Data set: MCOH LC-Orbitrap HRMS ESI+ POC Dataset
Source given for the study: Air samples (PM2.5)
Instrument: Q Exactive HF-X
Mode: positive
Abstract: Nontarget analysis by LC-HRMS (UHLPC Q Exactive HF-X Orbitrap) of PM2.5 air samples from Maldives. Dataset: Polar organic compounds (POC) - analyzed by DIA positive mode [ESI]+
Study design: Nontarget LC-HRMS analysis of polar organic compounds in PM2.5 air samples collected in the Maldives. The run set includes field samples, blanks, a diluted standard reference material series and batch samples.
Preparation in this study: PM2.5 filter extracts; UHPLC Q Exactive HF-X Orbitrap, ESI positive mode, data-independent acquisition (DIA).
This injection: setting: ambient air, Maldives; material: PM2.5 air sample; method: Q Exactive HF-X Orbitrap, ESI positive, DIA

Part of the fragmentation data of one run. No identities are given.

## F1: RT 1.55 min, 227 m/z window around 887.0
(72.081, 24) / (73.047, 16) / (89.113, 35) / (91.063, 30) / (142.939, 14)
(156.954, 100) / (167.056, 20) / (185.042, 17) / (187.058, 62) / (217.069, 15)
(225.043, 11) / (237.079, 12) / (239.095, 10) / (299.061, 13) / (355.070, 10)
(359.028, 12) / (371.102, 13) / (833.238, 13)

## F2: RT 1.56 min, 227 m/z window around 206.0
(55.055, 19) / (57.935, 78) / (58.933, 18) / (59.061, 23) / (59.931, 29)
(62.929, 15) / (69.034, 17) / (74.964, 35) / (85.035, 14) / (92.976, 18)
(98.979, 16) / (100.116, 22) / (101.011, 24) / (119.019, 100) / (131.961, 18)
(137.030, 33) / (149.972, 24) / (153.967, 17)

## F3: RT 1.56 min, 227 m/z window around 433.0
(55.018, 18) / (55.055, 64) / (57.070, 24) / (57.935, 23) / (59.061, 100)
(69.045, 26) / (79.059, 17) / (83.068, 27) / (91.060, 28) / (98.988, 91)
(100.116, 19) / (119.019, 16) / (172.116, 22) / (210.149, 77) / (215.097, 23)
(228.160, 37) / (337.213, 30) / (355.223, 17)

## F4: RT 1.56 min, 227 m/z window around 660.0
(59.061, 50) / (73.047, 56) / (83.068, 18) / (91.060, 39) / (91.063, 89)
(100.116, 41) / (125.021, 20) / (156.954, 100) / (167.056, 26) / (182.154, 31)
(187.058, 44) / (223.064, 24) / (225.043, 28) / (237.079, 49) / (299.062, 35)
(355.070, 43) / (371.102, 48) / (599.403, 20)

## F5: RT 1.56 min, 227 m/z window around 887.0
(72.081, 23) / (73.047, 14) / (89.113, 25) / (91.063, 26) / (105.104, 7)
(125.021, 9) / (142.939, 10) / (156.954, 100) / (167.056, 17) / (185.043, 13)
(187.058, 40) / (217.069, 8) / (225.043, 7) / (237.080, 7) / (239.095, 12)
(285.011, 14) / (299.062, 15) / (832.242, 8)

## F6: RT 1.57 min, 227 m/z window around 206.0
(55.055, 22) / (57.935, 89) / (58.933, 21) / (59.061, 23) / (59.931, 39)
(69.034, 17) / (71.940, 16) / (74.964, 39) / (85.035, 18) / (92.976, 18)
(100.116, 25) / (101.011, 22) / (119.019, 100) / (131.962, 20) / (137.030, 32)
(149.972, 25) / (152.969, 18) / (153.967, 18)

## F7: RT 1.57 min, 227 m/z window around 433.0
(55.018, 19) / (55.055, 65) / (57.070, 23) / (57.935, 25) / (59.061, 100)
(69.045, 24) / (79.059, 15) / (83.068, 23) / (91.060, 26) / (95.054, 15)
(98.988, 78) / (100.116, 17) / (172.116, 16) / (210.149, 70) / (215.097, 22)
(228.160, 33) / (337.212, 27) / (355.223, 15)

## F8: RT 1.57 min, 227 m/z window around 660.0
(59.061, 50) / (72.081, 18) / (73.047, 45) / (91.059, 42) / (91.063, 100)
(100.116, 49) / (156.954, 80) / (167.056, 32) / (182.154, 28) / (187.057, 34)
(210.150, 17) / (223.064, 28) / (225.044, 31) / (237.079, 48) / (299.062, 34)
(355.071, 32) / (371.103, 36) / (599.400, 19)

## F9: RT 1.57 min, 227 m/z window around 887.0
(72.081, 19) / (73.047, 20) / (89.114, 29) / (91.063, 36) / (125.021, 9)
(142.939, 14) / (156.954, 100) / (167.056, 16) / (185.042, 22) / (187.058, 45)
(217.069, 17) / (225.044, 7) / (239.095, 9) / (285.010, 16) / (299.062, 21)
(359.030, 8) / (371.102, 14) / (832.242, 11)

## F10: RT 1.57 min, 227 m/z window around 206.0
(55.055, 23) / (57.935, 100) / (58.933, 21) / (59.061, 18) / (59.931, 39)
(62.929, 20) / (63.929, 19) / (69.034, 21) / (74.964, 41) / (85.035, 19)
(92.976, 19) / (100.116, 29) / (101.011, 23) / (119.019, 95) / (131.962, 21)
(137.030, 31) / (149.972, 25) / (153.967, 19)

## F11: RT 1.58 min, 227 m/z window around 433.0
(55.018, 22) / (55.055, 70) / (57.070, 25) / (57.935, 26) / (59.061, 100)
(69.045, 27) / (83.068, 25) / (91.060, 28) / (91.063, 17) / (98.988, 89)
(100.116, 21) / (119.019, 17) / (143.016, 17) / (172.116, 19) / (210.149, 66)
(215.097, 27) / (228.160, 34) / (337.212, 25)

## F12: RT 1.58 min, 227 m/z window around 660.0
(59.061, 55) / (73.047, 48) / (91.060, 35) / (91.063, 100) / (100.116, 49)
(125.021, 22) / (156.954, 89) / (164.921, 24) / (167.056, 33) / (182.154, 31)
(187.058, 35) / (223.064, 23) / (225.044, 36) / (237.080, 52) / (299.063, 37)
(355.071, 27) / (371.102, 37) / (429.089, 21)
